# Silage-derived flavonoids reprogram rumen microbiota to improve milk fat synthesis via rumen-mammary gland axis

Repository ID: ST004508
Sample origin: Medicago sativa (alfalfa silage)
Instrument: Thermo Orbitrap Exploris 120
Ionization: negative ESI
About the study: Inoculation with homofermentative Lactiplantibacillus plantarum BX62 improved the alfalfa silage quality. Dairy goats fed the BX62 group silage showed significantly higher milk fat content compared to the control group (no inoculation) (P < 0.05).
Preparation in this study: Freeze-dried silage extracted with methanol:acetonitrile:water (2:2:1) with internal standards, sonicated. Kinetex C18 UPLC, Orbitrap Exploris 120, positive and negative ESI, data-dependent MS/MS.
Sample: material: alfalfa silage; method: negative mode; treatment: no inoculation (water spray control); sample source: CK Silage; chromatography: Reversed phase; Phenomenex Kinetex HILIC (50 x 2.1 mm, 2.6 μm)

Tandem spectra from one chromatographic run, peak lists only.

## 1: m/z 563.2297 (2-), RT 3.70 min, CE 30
285.0392 100
841.4193 63
842.4215 25
286.0424 15
137.0237 11
402.1899 7
269.0431 7
661.3536 6
446.1782 4
779.4160 4

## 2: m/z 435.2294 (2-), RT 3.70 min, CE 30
811.4447 100
812.4481 43
96.9597 11
113.0240 9
813.4510 7
649.3917 6
101.0241 4
269.0451 3
809.4354 3

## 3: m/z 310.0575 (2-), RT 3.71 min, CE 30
269.0444 100
175.0395 48
270.0479 15
291.1953 14
193.0498 11
160.0160 10
296.0316 10
427.0652 9
134.0368 8
113.0239 6

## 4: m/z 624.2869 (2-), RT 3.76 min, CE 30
1145.5687 100
1146.5728 57
1147.5745 13
1103.5616 3
777.4399 3

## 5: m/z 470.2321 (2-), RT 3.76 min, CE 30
470.2315 100
601.3712 11
269.0442 10
645.3610 10
487.3400 8
113.0240 5
205.0710 4
131.0343 4
455.2261 4
602.3746 3

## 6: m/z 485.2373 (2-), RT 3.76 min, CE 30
485.2352 100
645.3606 13
601.3704 11
241.0012 11
487.3401 8
205.0710 5
469.3299 5
113.0240 4
646.3651 4
470.2301 4

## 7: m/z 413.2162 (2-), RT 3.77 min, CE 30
413.2141 100
397.2029 64
397.7046 27
382.1977 16
101.0240 8
382.6996 7
113.0240 6
707.3616 6
89.0240 6
211.1328 5

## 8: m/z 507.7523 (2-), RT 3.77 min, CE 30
486.2442 100
486.7457 56
463.1007 54
470.2308 24
487.2473 21
464.1037 15
315.0490 12
470.7323 11
795.4150 11
313.0334 11

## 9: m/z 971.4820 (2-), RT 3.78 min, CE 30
971.4803 100
645.3607 7
909.4803 7
601.3715 3
763.4233 3
487.3394 2
953.4699 2
910.4846 2
205.0707 2
973.4797 1

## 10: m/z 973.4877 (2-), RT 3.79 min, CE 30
973.4849 100
971.4879 11
910.4844 11
646.3638 11
911.4864 7
764.4270 5
602.3746 5
645.3607 5
647.3674 4
205.0708 4

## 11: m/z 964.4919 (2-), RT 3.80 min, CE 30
971.4803 100
957.4992 71
972.4827 51
955.4858 36
958.5025 27
956.4893 24
327.2160 23
973.4850 12
645.3597 7
909.4804 6

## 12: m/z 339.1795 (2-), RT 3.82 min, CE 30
339.1794 100
503.3355 25
85.0291 10
75.0084 10
504.3389 7
113.0240 7
83.0499 5
603.3505 3
116.0110 3
533.3101 3

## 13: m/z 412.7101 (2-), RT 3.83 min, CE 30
412.7098 100
397.2029 60
645.3611 22
601.3715 19
101.0240 18
487.3404 17
382.1980 16
397.7042 16
113.0241 16
89.0241 13

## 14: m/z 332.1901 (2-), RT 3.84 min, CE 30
332.1907 100
316.1773 85
316.6790 31
301.1722 23
301.6740 9
85.0292 7
75.0085 7
457.3302 6
489.3553 5
322.1773 5

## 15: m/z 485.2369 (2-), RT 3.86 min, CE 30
485.2366 100
463.7436 31
463.2420 26
781.4343 25
113.0240 21
782.4369 20
928.4955 20
927.4915 20
157.0135 19
824.4484 18

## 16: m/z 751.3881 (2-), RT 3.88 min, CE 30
665.3869 100
707.3970 39
666.3898 22
647.3766 15
708.4006 10
751.3917 9
617.3663 7
648.3813 3

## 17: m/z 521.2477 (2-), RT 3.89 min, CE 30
478.2457 100
399.0899 73
957.5016 73
499.2458 70
152.0107 62
501.2361 53
478.7480 53
499.7490 44
113.0242 42
811.4520 39

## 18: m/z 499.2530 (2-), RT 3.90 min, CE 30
478.2473 100
957.5023 56
478.7487 51
811.4453 36
853.4550 33
958.5055 28
939.4914 18
812.4487 15
854.4572 14
113.0240 10

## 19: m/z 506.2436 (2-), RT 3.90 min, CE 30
284.0317 100
463.1010 91
402.2631 65
113.0240 50
384.2517 44
337.1640 39
340.2622 37
283.0229 36
329.0670 32
338.1721 32

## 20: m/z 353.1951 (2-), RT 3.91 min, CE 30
282.0760 100
116.0501 41
121.0291 38
264.0654 33
310.0709 30
332.1895 16
291.1954 14
335.2130 11
191.0556 11
292.0598 10

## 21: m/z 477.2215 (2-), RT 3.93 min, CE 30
338.1718 100
439.3194 67
677.3509 40
193.0344 39
338.6732 36
113.0239 30
131.0344 24
440.3230 18
678.3538 15
163.0604 11

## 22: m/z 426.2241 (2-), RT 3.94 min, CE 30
811.4445 100
116.0712 50
812.4478 43
327.2162 28
793.4332 21
404.2104 15
439.3198 11
113.0239 10
794.4380 9
408.2746 9

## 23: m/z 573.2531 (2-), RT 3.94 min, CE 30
404.1927 100
543.2416 100
809.3930 76
439.3193 70
543.7440 65
131.0343 60
404.6934 44
175.0238 28
810.3976 27
163.0605 24

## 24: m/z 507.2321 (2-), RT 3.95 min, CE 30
338.1718 100
439.3197 51
677.3506 48
193.0344 41
338.6734 40
477.2210 35
113.0239 28
131.0344 24
678.3537 17
477.7235 16

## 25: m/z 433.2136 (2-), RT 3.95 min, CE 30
483.3091 100
439.3195 89
101.0240 44
543.3297 30
484.3126 28
440.3232 25
433.2137 18
113.0240 14
161.0449 14
705.3825 13

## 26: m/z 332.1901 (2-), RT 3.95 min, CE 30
332.1909 100
316.1772 78
313.2368 39
329.2320 29
316.6791 25
301.1716 21
171.1015 13
301.6727 9
314.2408 8
330.2362 8

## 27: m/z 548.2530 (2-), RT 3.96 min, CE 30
485.2368 100
485.7383 49
645.3609 13
486.2402 10
125.0238 10
971.4808 9
143.0343 8
601.3719 7
487.3407 6
205.0710 4

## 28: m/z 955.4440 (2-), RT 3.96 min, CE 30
193.0344 100
957.4871 6
175.0240 5
157.0135 5
205.0707 4
937.4706 3
194.0380 3

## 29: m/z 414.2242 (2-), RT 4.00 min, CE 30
414.2235 100
87.0448 21
351.0551 14
643.2949 11
741.4033 9
113.0240 8
193.0341 8
396.2136 4
203.0816 4
742.4072 4

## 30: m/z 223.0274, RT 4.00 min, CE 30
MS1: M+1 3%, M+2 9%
223.0272 100
74.9904 2
59.0136 1
195.1378 1
109.0289 1
149.0085 1
179.1431 1
206.9956 1
205.1230 1
179.0348 1

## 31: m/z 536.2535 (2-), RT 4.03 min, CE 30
498.2445 100
536.2520 89
498.7462 51
953.4712 39
485.2376 20
954.4729 18
499.2471 11
485.7391 10
205.0708 8
113.0239 8

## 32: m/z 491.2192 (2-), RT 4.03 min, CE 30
491.2163 100
469.2236 83
338.1720 53
469.7258 45
793.3969 44
193.0345 28
113.0240 24
439.3199 22
338.6737 21
403.3203 21

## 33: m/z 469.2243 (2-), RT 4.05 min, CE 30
469.2237 100
599.3560 11
643.3457 9
485.3252 9
467.3140 5
113.0239 4
567.3295 4
131.0345 3
205.0708 3
600.3588 3

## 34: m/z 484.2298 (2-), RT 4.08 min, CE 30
484.2283 100
643.3454 11
599.3557 11
467.3148 6
101.0240 6
113.0239 5
205.0709 4
644.3499 4
600.3579 4
567.3301 3

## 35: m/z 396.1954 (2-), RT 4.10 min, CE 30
396.1948 100
485.3249 14
599.3563 13
643.3463 12
85.0292 12
89.0241 7
567.3311 5
467.3143 5
113.0240 5
600.3597 5

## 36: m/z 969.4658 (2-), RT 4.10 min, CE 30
969.4651 100
643.3452 11
907.4647 9
761.4076 4
599.3559 3
908.4686 3
485.3243 2
644.3477 2
951.4557 2
567.3301 1

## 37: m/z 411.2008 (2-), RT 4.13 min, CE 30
411.2000 100
643.3459 11
485.3246 8
599.3559 8
101.0240 7
467.3141 5
113.0240 5
89.0241 4
567.3306 4
644.3497 3

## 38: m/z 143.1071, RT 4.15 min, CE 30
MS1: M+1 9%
143.1071 100
143.1369 1
143.0770 1
143.0699 1
143.0835 1

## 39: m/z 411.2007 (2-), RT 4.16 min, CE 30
413.2142 100
413.7175 41
412.7053 20
351.0555 16
414.2174 12
113.0240 10
643.2930 10
313.2371 9
413.1490 7
193.0338 7

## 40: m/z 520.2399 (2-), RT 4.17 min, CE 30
477.2407 100
113.0242 47
809.4304 47
477.7426 39
439.3222 38
955.4835 36
470.2486 28
937.4719 25
478.2416 20
938.4863 20

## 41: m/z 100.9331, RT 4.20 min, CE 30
100.9332 100
73.0292 8
59.0136 3
57.0343 2
55.0188 1

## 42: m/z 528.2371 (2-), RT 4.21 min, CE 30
506.2419 100
506.7432 65
507.2444 20
645.3607 17
485.2362 12
476.2310 11
485.7382 9
487.3397 8
601.3708 8
454.2365 7

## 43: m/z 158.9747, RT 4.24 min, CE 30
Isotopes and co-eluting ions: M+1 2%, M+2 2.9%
100.9332 100
101.9333 6
158.9747 3

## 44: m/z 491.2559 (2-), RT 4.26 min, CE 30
491.2535 100
837.4592 79
433.3300 65
838.4634 32
675.4069 17
141.0914 14
291.2316 13
113.0239 13
434.3344 7
458.3329 7

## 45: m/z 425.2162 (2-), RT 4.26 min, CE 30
96.9597 100
439.3196 82
791.4186 66
483.3088 61
404.2110 60
809.4288 55
271.1614 52
484.3123 41
440.3231 40
130.0867 37

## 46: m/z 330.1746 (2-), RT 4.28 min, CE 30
330.1748 100
485.3250 38
75.0084 15
85.0292 14
486.3285 12
113.0240 8
116.0110 6
314.0421 5
315.0456 4
299.0187 2

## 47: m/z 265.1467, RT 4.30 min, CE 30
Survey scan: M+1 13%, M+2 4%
265.1466 100
96.9597 26

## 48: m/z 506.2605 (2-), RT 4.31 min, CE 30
506.2567 100
765.4387 42
766.4417 17
485.2372 16
113.0239 11
455.2441 11
601.3733 9
645.3615 9
454.2363 9
485.7385 7

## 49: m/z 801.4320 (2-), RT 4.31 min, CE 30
661.3553 100
941.5062 76
942.5094 34
662.3586 34
943.5131 7
663.3614 5
485.3246 5

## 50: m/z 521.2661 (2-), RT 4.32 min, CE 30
521.2644 100
795.4495 20
470.2498 19
470.7511 9
796.4527 8
113.0239 7
967.5248 6
633.3985 5
397.2204 3
512.2588 3

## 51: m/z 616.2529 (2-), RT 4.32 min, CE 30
425.1980 100
439.3190 83
851.4033 54
425.6999 41
657.3608 36
131.0345 34
852.4080 26
163.0602 24
440.3233 24
564.2463 23

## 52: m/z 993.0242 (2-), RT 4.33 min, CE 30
941.5062 100
1043.5375 84
942.5095 52
1044.5405 47
943.5120 14
1045.5420 13
911.4954 7
933.4791 6
205.0708 6
163.0605 4

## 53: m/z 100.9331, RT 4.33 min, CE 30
100.9332 100
73.0292 6
59.0137 3
57.0343 2
55.0189 1

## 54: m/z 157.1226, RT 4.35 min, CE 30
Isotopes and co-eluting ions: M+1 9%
157.1226 100
98.9387 1

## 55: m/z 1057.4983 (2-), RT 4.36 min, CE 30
941.5063 100
1013.4904 88
942.5094 43
1129.5017 38
1014.4941 29
1130.5055 18
909.4803 14
645.3607 9
439.3194 8
943.5120 7

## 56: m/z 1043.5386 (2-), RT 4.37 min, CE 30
1043.5369 100
999.5097 44
1000.5142 12
998.5005 11
981.5346 3
205.0708 3
717.4187 3
967.5228 3
835.4788 2
1025.5267 2

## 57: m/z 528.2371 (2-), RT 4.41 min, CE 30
506.2418 100
439.3195 97
113.0239 82
506.7451 47
440.3229 28
359.1776 22
485.2360 16
507.2477 15
486.2456 14
719.3661 14

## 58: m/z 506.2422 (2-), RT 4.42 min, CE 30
506.2430 100
485.2377 36
645.3610 26
454.2366 22
601.3716 21
485.7380 16
487.3411 15
454.7380 11
113.0240 10
476.2324 10

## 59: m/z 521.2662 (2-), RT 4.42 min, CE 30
521.2645 100
470.2501 23
795.4506 22
470.7517 10
796.4535 10
113.0241 6
633.3981 5
967.5218 5
397.2216 4
478.2467 4

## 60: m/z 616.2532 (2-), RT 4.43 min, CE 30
425.1975 100
439.3192 63
851.4028 61
425.6996 43
852.4081 26
131.0345 26
657.3569 24
163.0603 21
564.2465 20
320.1628 15

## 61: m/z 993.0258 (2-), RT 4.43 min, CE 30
941.5065 100
1043.5380 81
942.5096 55
1044.5408 44
943.5127 16
1045.5431 12
205.0707 5
163.0603 3

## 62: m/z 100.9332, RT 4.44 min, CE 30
100.9332 100
73.0292 4
59.0136 2
57.0344 1

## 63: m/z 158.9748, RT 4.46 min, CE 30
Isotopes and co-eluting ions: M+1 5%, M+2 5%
100.9332 100
101.9334 6

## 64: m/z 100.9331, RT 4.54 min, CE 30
100.9332 100
73.0293 3
59.0137 1
57.0344 1
55.0188 1

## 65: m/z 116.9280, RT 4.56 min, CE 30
116.9281 100
73.0292 31
99.9254 4
99.0084 4

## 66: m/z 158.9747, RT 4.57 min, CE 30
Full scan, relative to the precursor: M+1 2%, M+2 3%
100.9332 100
101.9333 6

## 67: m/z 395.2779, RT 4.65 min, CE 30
96.9597 100
256.9962 53

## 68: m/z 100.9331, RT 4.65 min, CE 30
100.9332 100
73.0293 3
59.0136 1
57.0343 1
55.0188 1

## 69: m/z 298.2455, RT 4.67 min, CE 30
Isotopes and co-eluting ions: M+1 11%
298.2453 100
279.2317 4
183.1383 3
295.2275 3
197.1536 2

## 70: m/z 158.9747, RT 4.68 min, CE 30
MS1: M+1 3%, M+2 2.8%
100.9332 100
101.9333 6

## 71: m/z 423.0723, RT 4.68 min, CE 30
130.0868 100
404.2791 14
211.1328 11
183.1385 11
131.0903 7
213.1492 6
405.2852 5
345.2419 4
255.2309 4
363.2509 4

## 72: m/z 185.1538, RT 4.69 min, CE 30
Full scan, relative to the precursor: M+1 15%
185.1538 100
185.1212 14
185.1978 1

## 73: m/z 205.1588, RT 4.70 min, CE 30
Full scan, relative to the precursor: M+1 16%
205.1588 100
164.0712 2
162.8927 1

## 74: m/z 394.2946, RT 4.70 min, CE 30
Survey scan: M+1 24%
96.9597 100
256.9962 52

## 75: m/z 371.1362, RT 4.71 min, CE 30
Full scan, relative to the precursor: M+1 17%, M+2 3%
371.1361 100
96.9597 9

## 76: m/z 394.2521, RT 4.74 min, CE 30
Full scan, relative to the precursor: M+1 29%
96.9597 100
256.9963 46
116.0713 5

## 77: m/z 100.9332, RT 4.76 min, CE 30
100.9332 100
73.0292 2
59.0136 1
57.0344 1

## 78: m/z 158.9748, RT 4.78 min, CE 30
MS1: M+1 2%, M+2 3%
100.9332 100
101.9333 6
158.9748 4

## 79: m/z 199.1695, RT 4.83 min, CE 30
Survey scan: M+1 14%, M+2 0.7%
199.1694 100
199.2079 1
199.2179 1
199.1207 1
199.1313 1

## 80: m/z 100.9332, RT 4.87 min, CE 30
100.9332 100
73.0292 1

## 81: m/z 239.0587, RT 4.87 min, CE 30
223.0274 100
224.0279 14
91.0218 7

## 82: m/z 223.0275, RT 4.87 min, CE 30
223.0274 100
74.9906 2
149.0089 1
206.9962 1

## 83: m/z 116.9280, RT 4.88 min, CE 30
116.9281 100
73.0292 24
99.9254 4
99.0085 2

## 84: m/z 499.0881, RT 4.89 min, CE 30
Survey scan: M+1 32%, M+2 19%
61.9881 100
59.0138 99
111.0085 90
438.7993 90
161.9721 78
185.2259 77
118.0839 72

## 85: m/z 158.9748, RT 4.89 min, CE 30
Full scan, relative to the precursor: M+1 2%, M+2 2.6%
100.9332 100
101.9333 6

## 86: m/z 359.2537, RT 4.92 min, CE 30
359.2572 100
185.1166 16
59.0137 11
167.0693 10
328.8826 10

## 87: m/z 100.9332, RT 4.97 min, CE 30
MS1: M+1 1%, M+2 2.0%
100.9332 100
73.0292 1

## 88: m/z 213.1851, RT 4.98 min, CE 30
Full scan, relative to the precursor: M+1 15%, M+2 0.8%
213.1851 100
180.8584 1

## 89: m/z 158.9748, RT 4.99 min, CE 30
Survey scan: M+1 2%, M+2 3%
100.9333 100
101.9334 6
158.9749 3

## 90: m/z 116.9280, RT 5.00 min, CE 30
116.9281 100
73.0293 24
99.9254 3
99.0085 3

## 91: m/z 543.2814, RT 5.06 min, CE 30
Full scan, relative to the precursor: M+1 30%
543.2816 100
96.9597 5
439.3198 1
483.3098 1

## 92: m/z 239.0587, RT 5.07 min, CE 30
223.0273 100
224.0280 14
91.0217 7

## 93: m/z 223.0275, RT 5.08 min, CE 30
223.0273 100
74.9905 2
149.0088 1
206.9965 1

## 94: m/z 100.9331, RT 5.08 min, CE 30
100.9332 100
73.0292 1

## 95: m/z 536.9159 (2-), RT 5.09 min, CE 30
293.2112 100
243.1965 50
255.2314 44
122.9852 26
500.9376 16
281.2488 14
536.9116 12
279.2297 11
315.0460 10
359.6054 10

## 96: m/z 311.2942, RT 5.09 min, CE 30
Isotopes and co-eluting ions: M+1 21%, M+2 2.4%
311.2940 100
183.0114 2

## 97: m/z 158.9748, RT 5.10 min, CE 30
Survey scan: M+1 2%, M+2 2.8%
100.9332 100
101.9333 6
158.9749 3

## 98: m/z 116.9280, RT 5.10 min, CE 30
116.9281 100
73.0292 16
99.9254 3
99.0084 2

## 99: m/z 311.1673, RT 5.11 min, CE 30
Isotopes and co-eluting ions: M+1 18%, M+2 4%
311.1674 100
183.0111 2

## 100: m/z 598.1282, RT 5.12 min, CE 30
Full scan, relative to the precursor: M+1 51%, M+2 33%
227.2029 100
445.3322 67
